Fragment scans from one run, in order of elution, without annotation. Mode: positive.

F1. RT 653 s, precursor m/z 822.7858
509.481; 35 | 523.504; 443 | 535.503; 33 | 537.519; 275 | 549.520; 1000 | 551.503; 64 | 551.536; 154 | 563.533; 544 | 577.535; 137 | 577.560; 101 | 591.582; 30 | 805.751; 252 | 822.782; 893

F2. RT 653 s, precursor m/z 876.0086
564.551; 151 | 575.535; 483 | 576.535; 1000 | 577.524; 123 | 577.552; 319 | 578.502; 120 | 578.553; 780 | 588.538; 198 | 589.541; 208 | 590.557; 420 | 601.513; 199 | 601.536; 156 | 602.516; 207 | 602.537; 153 | 602.562; 101 | 604.528; 116 | 858.770; 117 | 858.802; 401

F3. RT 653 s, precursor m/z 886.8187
315.269; 26 | 537.520; 496 | 563.535; 61 | 587.536; 117 | 589.547; 184 | 591.565; 90 | 599.499; 48 | 600.508; 24 | 601.512; 52 | 603.536; 31 | 613.551; 281 | 627.531; 111 | 628.533; 57 | 629.538; 91 | 869.787; 331 | 886.812; 1000

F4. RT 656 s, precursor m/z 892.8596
563.496; 32 | 565.516; 51 | 577.515; 370 | 579.531; 216 | 591.531; 1000 | 593.546; 962 | 605.547; 717 | 607.563; 44 | 619.562; 483 | 875.798; 38

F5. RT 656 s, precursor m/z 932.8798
88.113; 128 | 601.515; 81 | 602.518; 282 | 603.527; 669 | 604.533; 84 | 605.535; 147 | 607.556; 84 | 608.568; 105 | 609.566; 104 | 629.544; 77 | 630.552; 247 | 631.557; 516 | 632.564; 354 | 633.568; 1000 | 634.580; 310 | 635.586; 440 | 659.584; 107 | 915.825; 202

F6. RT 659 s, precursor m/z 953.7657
846.533; 32 | 868.777; 977 | 871.768; 443 | 953.755; 1000

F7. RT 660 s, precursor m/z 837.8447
537.521; 206 | 538.526; 428 | 552.506; 34 | 563.537; 467 | 564.542; 1000 | 565.551; 31 | 566.553; 80 | 577.517; 62 | 578.522; 150 | 592.573; 70 | 820.782; 183

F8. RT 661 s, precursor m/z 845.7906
563.534; 567 | 565.552; 187 | 575.499; 47 | 577.521; 112 | 589.549; 693 | 591.569; 52 | 603.527; 33 | 845.787; 1000

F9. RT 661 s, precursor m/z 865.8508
563.536; 133 | 564.538; 333 | 565.545; 555 | 566.550; 545 | 567.558; 291 | 568.561; 231 | 577.505; 82 | 578.513; 142 | 579.516; 111 | 580.527; 83 | 589.553; 88 | 590.556; 447 | 591.557; 1000 | 592.563; 750 | 593.574; 56 | 604.534; 35 | 605.530; 38 | 848.796; 277

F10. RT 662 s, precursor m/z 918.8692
575.498; 135 | 577.517; 190 | 589.520; 60 | 591.525; 71 | 603.532; 256 | 605.545; 708 | 617.541; 949 | 619.560; 1000 | 621.578; 310 | 631.560; 44 | 633.579; 53 | 645.576; 245 | 647.594; 88 | 659.595; 40 | 673.601; 57 | 901.836; 47

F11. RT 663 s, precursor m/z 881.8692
551.497; 37 | 552.504; 58 | 579.532; 582 | 580.536; 1000 | 607.563; 236 | 608.567; 507

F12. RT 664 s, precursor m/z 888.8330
537.521; 35 | 563.538; 40 | 565.551; 66 | 587.536; 69 | 589.551; 704 | 591.568; 680 | 593.584; 22 | 601.513; 183 | 603.531; 64 | 615.567; 159 | 629.547; 23 | 871.801; 242 | 888.827; 1000

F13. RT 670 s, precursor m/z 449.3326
59.063; 599 | 88.115; 49 | 102.125; 100 | 150.040; 24 | 350.341; 74 | 389.090; 78 | 449.333; 1000

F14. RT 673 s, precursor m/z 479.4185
88.112; 1000 | 89.116; 239

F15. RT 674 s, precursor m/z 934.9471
88.112; 204 | 551.500; 514 | 577.513; 51 | 579.527; 242 | 605.551; 93 | 607.563; 62 | 633.578; 370 | 635.595; 106 | 661.609; 1000 | 917.828; 30

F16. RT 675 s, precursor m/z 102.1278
58.068; 121 | 60.048; 695 | 60.084; 285 | 72.084; 23 | 74.099; 80 | 102.129; 1000

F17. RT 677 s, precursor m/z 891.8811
562.523; 35 | 564.544; 48 | 565.554; 35 | 566.556; 54 | 589.552; 118 | 590.555; 183 | 591.565; 515 | 592.570; 1000 | 593.584; 158 | 594.584; 356 | 603.525; 86 | 604.535; 164 | 617.582; 122 | 618.587; 302 | 620.603; 38 | 874.823; 225

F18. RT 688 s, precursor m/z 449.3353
59.063; 873 | 102.127; 33 | 320.196; 27 | 366.181; 78 | 367.166; 39 | 388.988; 30 | 449.330; 1000

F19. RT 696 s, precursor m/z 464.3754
74.097; 1000 | 88.114; 244 | 147.069; 108 | 165.092; 68 | 207.034; 77 | 209.022; 51 | 343.019; 815 | 431.084; 294 | 447.108; 375 | 447.133; 37

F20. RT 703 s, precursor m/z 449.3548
59.063; 1000

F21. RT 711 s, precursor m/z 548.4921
107.050; 191 | 149.059; 439 | 163.111; 60 | 167.069; 211 | 219.174; 39 | 313.238; 59 | 419.350; 834 | 475.413; 1000 | 489.246; 103 | 531.351; 44 | 531.470; 100 | 531.502; 33

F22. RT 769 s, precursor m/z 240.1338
84.082; 27 | 85.040; 362 | 114.029; 22 | 127.086; 643 | 149.024; 51 | 163.074; 22 | 164.078; 25 | 170.094; 24 | 177.056; 27 | 180.978; 157 | 198.089; 92 | 198.121; 26 | 223.112; 19 | 240.134; 1000

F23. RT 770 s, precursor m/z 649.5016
88.113; 165 | 562.400; 1000 | 649.500; 331

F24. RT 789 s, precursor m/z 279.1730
98.976; 1000 | 149.022; 373 | 158.995; 390 | 159.032; 669 | 201.045; 150 | 205.085; 31 | 219.053; 171 | 219.089; 156

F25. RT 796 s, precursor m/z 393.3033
57.073; 30 | 71.087; 48 | 149.023; 1000 | 150.026; 907 | 151.028; 591 | 167.033; 103 | 168.036; 125 | 169.038; 93 | 272.936; 45 | 280.160; 60 | 281.163; 93

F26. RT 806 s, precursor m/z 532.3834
115.019; 36 | 143.015; 244 | 329.212; 294 | 403.232; 73 | 515.410; 1000 | 532.383; 560

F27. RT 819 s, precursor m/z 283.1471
64.979; 54 | 96.949; 91 | 101.950; 43 | 102.968; 695 | 114.961; 1000 | 162.007; 48 | 162.988; 285 | 163.025; 333 | 171.022; 256 | 181.980; 42 | 198.122; 55 | 222.965; 97 | 222.990; 49 | 223.047; 188 | 223.081; 112 | 223.109; 80 | 227.084; 224 | 266.107; 37

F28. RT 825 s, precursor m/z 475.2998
149.063; 45 | 251.047; 379 | 295.190; 190 | 305.045; 145 | 307.109; 557 | 363.170; 1000 | 370.953; 71 | 414.952; 197 | 415.134; 197 | 415.167; 38 | 415.270; 47 | 415.289; 38 | 419.233; 660

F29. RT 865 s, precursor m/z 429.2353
88.113; 16 | 102.129; 30 | 103.130; 13 | 104.994; 7 | 236.934; 17 | 264.971; 31 | 308.952; 21 | 341.015; 13 | 341.030; 9 | 346.986; 18 | 368.965; 37 | 368.982; 27 | 383.337; 56 | 385.013; 9 | 429.237; 1000

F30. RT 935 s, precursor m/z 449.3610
59.063; 1000

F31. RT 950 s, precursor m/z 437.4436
88.113; 1000 | 149.021; 173 | 256.966; 251 | 350.341; 56 | 377.118; 43 | 377.185; 101 | 377.249; 87 | 392.271; 44 | 392.285; 170 | 420.317; 99 | 437.445; 795

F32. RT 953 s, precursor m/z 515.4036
55.022; 139 | 88.113; 232 | 89.006; 107 | 102.130; 135 | 115.023; 93 | 116.143; 58 | 125.109; 60 | 143.016; 1000 | 329.214; 959 | 413.273; 313 | 414.266; 545 | 437.206; 308 | 455.221; 928

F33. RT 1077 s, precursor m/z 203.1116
82.999; 1000 | 101.009; 804 | 101.950; 62 | 102.092; 58 | 111.008; 49 | 142.976; 41 | 143.016; 131 | 143.031; 60 | 143.055; 819 | 185.048; 31 | 203.110; 314

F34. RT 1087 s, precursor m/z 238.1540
59.055; 94 | 84.082; 304 | 88.114; 216 | 98.976; 188 | 112.051; 97 | 136.921; 96 | 137.035; 84 | 153.094; 101 | 154.062; 82 | 154.097; 165 | 155.084; 76 | 159.029; 109 | 179.080; 109 | 196.109; 193 | 196.146; 286 | 221.152; 296 | 221.185; 76 | 238.154; 1000

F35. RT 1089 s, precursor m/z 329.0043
80.977; 46 | 98.984; 1000 | 174.990; 315 | 176.989; 200 | 251.001; 229 | 252.996; 423 | 329.003; 832

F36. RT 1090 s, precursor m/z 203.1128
60.046; 39 | 82.999; 1000 | 101.009; 605 | 101.949; 36 | 102.091; 40 | 111.007; 66 | 143.019; 193 | 143.055; 825 | 161.093; 51 | 161.967; 36 | 162.012; 36 | 203.115; 323

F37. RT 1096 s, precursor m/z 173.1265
71.942; 133 | 89.036; 197 | 95.047; 51 | 95.920; 171 | 112.920; 1000 | 113.947; 167 | 115.057; 112 | 131.084; 998 | 154.934; 651 | 155.103; 130 | 156.092; 261 | 173.130; 894

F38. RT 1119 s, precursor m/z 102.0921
60.047; 1000 | 60.084; 122 | 102.092; 710

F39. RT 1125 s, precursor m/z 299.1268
57.072; 44 | 96.951; 209 | 98.977; 38 | 130.938; 887 | 153.012; 83 | 180.977; 97 | 187.000; 1000 | 210.870; 40 | 216.952; 97 | 238.916; 40 | 238.938; 45 | 239.095; 38 | 243.061; 462 | 257.963; 54 | 280.986; 31 | 282.181; 31 | 299.126; 465

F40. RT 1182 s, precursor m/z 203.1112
55.066; 47 | 82.998; 571 | 101.008; 534 | 101.025; 171 | 101.947; 43 | 101.951; 143 | 102.088; 100 | 142.082; 51 | 142.979; 76 | 143.014; 152 | 143.054; 1000 | 143.087; 153 | 145.061; 51 | 186.115; 48

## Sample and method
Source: Homo sapiens
Material: plasma
Dataset: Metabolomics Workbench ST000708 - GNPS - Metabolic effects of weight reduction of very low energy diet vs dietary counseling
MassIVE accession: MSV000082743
